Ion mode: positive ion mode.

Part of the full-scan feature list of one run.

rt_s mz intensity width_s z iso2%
1026 694.506 6.6e1 2 - -
1026 594.602 5.8e1 3 - -
1026 578.572 4.4e1 14 - -
1026 273.177 3.9e1 11 - -
1027 750.532 2.7e2 6 1 19
1027 764.541 1.6e2 5 1 -
1027 708.521 1.3e2 6 1 -
1027 663.464 1.0e2 6 - -
1027 695.520 4.2e1 5 1 -
1027 686.450 5.7e1 3 - -
1027 606.605 5.3e1 7 - -
1027 648.625 5.0e1 6 - -
1027 650.668 4.4e1 7 - -
1027 674.648 3.9e1 4 - -
1028 646.633 4.4e1 8 - -
1028 564.549 4.3e1 7 - -
1028 550.540 4.2e1 14 - -
1029 608.607 5.6e1 6 - -
1029 610.617 5.1e1 7 - -
1030 552.553 5.3e1 19 - -
1030 676.668 4.4e1 8 - -
1031 101.074 9.0e1 4 - -
1031 623.630 4.4e1 5 - -
1031 564.560 4.1e1 9 - -
1031 620.612 6.0e1 3 - -
1032 652.671 4.1e1 10 - -
1032 649.638 3.8e1 11 - -
1032 604.590 4.5e1 3 - -
1033 620.620 5.3e1 8 - -
1034 606.600 4.8e1 4 - -
1034 182.194 4.2e1 22 - -
1034 582.596 4.1e1 14 - -
1035 646.621 4.3e1 8 - -
1035 562.541 4.3e1 12 - -
1035 621.610 4.0e1 9 - -
1036 632.606 4.6e1 16 - -
1037 338.346 1.2e2 13 - -
1037 592.581 5.6e1 6 1 -
1038 594.601 5.1e1 6 - -
1038 606.603 5.0e1 7 - -
1038 624.630 4.8e1 4 - -
1038 660.635 3.9e1 5 - -
1039 591.566 3.9e1 11 - -
1039 608.609 5.8e1 14 - -
1039 648.643 4.9e1 11 - -
1040 582.593 4.3e1 5 - -
1040 635.623 4.1e1 7 - -
1041 648.650 4.8e1 4 - -
1041 620.608 4.8e1 4 - -
1042 646.625 5.3e1 10 - -
1042 662.660 4.1e1 4 - -
1042 550.541 4.8e1 6 - -
1042 578.559 4.4e1 4 - -
1042 624.644 4.2e1 3 - -
1042 568.591 4.0e1 7 - -
1044 634.616 5.8e1 2 - -
1045 606.590 5.3e1 5 - -
1045 566.565 5.2e1 29 - -
1045 582.598 4.0e1 5 - -
1046 592.582 5.2e1 13 - -
1046 580.580 5.0e1 5 - -
1047 552.552 4.9e1 13 1 -
1047 596.611 4.3e1 10 - -
1048 618.596 5.1e1 29 - -
1048 590.573 4.4e1 9 - -
1048 607.590 4.0e1 7 - -
1048 664.675 3.9e1 6 - -
1049 622.625 5.9e1 14 - -
1051 580.585 4.9e1 16 - -
1051 678.676 4.2e1 8 1 -
1051 644.608 3.9e1 21 - -
1052 604.590 4.3e1 6 - -
1052 616.577 3.9e1 4 - -
1052 578.570 4.6e1 7 - -
1053 606.609 5.0e1 5 - -
1053 618.604 4.5e1 7 - -
1054 338.349 6.2e1 9 - -
1054 201.235 4.9e1 3 - -
1055 171.187 2.2e2 3 - -
1055 100.114 1.1e2 3 - -
1055 102.129 8.3e1 6 - -
1056 103.958 1.4e2 15 - -
1057 635.607 3.9e1 16 - -
1057 362.936 5.6e1 5 - -
1057 566.554 4.6e1 5 - -
1057 650.649 3.9e1 4 - -
1058 226.957 1.5e2 10 - -
1058 634.635 5.5e1 4 - -
1058 498.907 4.2e1 8 - -
1059 158.968 8.3e1 8 - -
1059 638.639 4.4e1 7 - -
1059 498.914 4.2e1 5 - -
1059 469.927 3.9e1 4 - -
1060 623.617 4.7e1 7 - -
1061 632.604 5.2e1 9 - -
1061 623.631 4.2e1 12 - -
1061 647.628 4.0e1 4 - -
1061 636.640 6.5e1 7 - -
1061 564.550 4.5e1 4 - -
1062 579.574 3.9e1 6 - -
1062 265.971 6.1e1 6 - -
1062 594.591 5.6e1 25 - -
1062 574.531 4.0e1 5 - -
1062 662.646 3.8e1 6 - -
1063 338.344 5.5e1 12 - -
1063 659.623 3.9e1 6 - -
1063 622.624 5.8e1 8 - -
1063 676.672 5.0e1 5 - -
1064 610.610 5.0e1 4 - -
1064 550.549 4.4e1 5 - -
1064 566.566 4.8e1 6 - -
1064 578.561 4.8e1 7 - -
1064 564.557 4.7e1 3 - -
1064 593.574 4.4e1 5 - -
1065 624.636 4.9e1 13 - -
1065 607.597 4.6e1 13 - -
1065 596.598 4.5e1 5 - -
1065 616.583 4.2e1 4 - -
1065 554.558 4.0e1 4 - -
1065 634.625 5.8e1 4 - -
1065 608.611 5.5e1 10 - -
1065 666.684 4.3e1 5 - -
1065 581.569 3.9e1 4 - -
1066 620.607 5.8e1 5 - -
1066 618.589 4.8e1 3 - -
1066 575.533 3.9e1 5 - -
1067 648.642 4.7e1 3 - -
1067 603.562 3.9e1 6 - -
1068 144.983 4.1e2 15 - -
1068 101.072 8.4e1 6 - -
1068 636.646 5.3e1 4 - -
1068 664.681 4.5e1 6 - -
1068 650.659 4.1e1 4 - -
1069 100.510 4.5e2 2 - -
1069 145.956 3.3e2 2 - -
1069 494.819 2.9e2 2 - -
1069 454.794 8.5e1 2 - -
1069 450.797 7.6e1 2 - -
1069 445.807 6.1e1 4 - -
1069 455.802 4.7e1 2 - -
1069 184.988 3.6e2 3 - -
1069 143.962 3.2e2 3 - -
1069 149.956 2.9e2 2 - -
1069 140.998 2.1e2 2 - -
1069 151.955 2.0e2 2 - -
1069 102.510 9.7e1 2 - -
1069 421.802 8.1e1 3 - -
1069 103.508 6.0e1 2 - -
1070 112.017 4.5e2 3 - -
1070 243.891 1.4e2 4 - -
1070 223.993 1.4e2 4 - -
1070 272.890 5.4e1 4 - -
1070 186.960 3.0e2 6 - -
1070 299.893 1.0e2 4 - -
1070 156.972 5.6e1 6 - -
1070 358.819 4.6e1 6 - -
1071 270.891 8.4e1 7 - -
1071 239.895 7.6e1 4 - -
1071 111.984 7.2e1 4 - -
1071 274.869 7.1e1 4 - -
1072 213.893 7.8e1 7 - -
1072 254.917 6.6e1 6 - -
1073 241.886 4.5e2 5 - -
1073 282.913 1.2e2 5 - -
1073 172.960 1.0e2 4 - -
1073 131.932 8.8e1 4 - -
1074 199.989 4.3e1 8 - -
1074 145.939 4.4e1 7 - -
1075 158.963 4.4e2 20 - -
1075 128.954 1.8e2 17 - -
1076 303.892 8.6e1 5 - -
1076 303.889 9.3e1 9 - -
1076 494.815 4.2e1 4 - -
1077 182.984 1.9e2 5 - -
1077 408.788 8.2e1 4 - -
1077 147.972 6.0e1 13 - -
1077 304.895 4.5e1 5 - -
1078 130.968 2.5e2 21 - -
1078 110.019 2.0e2 18 - -
1078 259.889 4.7e1 8 - -
1078 111.982 1.1e2 6 - -
1078 453.790 6.9e1 10 - -
1078 112.961 5.3e1 15 - -
1079 114.970 6.2e1 26 - -
1079 110.521 4.9e1 9 - -
1079 169.983 5.2e1 7 - -
1080 263.875 3.9e1 5 - -
1080 139.969 7.5e1 9 - -
1080 149.955 4.8e1 8 - -
1081 154.991 1.6e2 5 - -
1081 258.890 1.8e2 25 - -
1081 171.997 5.4e1 17 - -
1082 142.967 8.1e1 6 - -
1082 141.958 6.2e2 47 - -
1082 408.794 8.3e1 8 - -
1083 113.963 5.6e2 27 - -
1084 363.796 7.7e1 9 - -
1085 159.972 8.1e1 23 - -
1085 287.894 1.2e2 19 1 -
1086 159.969 6.7e1 11 - -
1087 246.866 1.8e2 17 - -
1088 111.975 7.3e1 11 - -
1089 142.964 7.3e1 13 - -
1089 154.989 7.0e1 7 - -
1090 139.967 6.2e1 24 - -
1090 143.966 4.0e1 4 - -
1092 115.967 3.9e1 8 - -
1095 143.962 4.6e1 7 - -
1095 111.971 4.3e1 9 - -
1099 258.887 8.2e1 7 - -
1099 142.968 5.6e1 5 - -
1106 186.962 4.6e1 3 - -
1106 142.964 4.5e1 13 - -
1110 128.957 6.7e1 4 - -
1110 145.937 4.1e1 10 - -
1119 128.955 5.5e1 9 - -
1123 118.944 4.7e1 18 - -
1133 158.966 7.7e1 10 - -
1141 158.964 7.5e1 12 - -
1144 113.969 5.2e1 4 - -
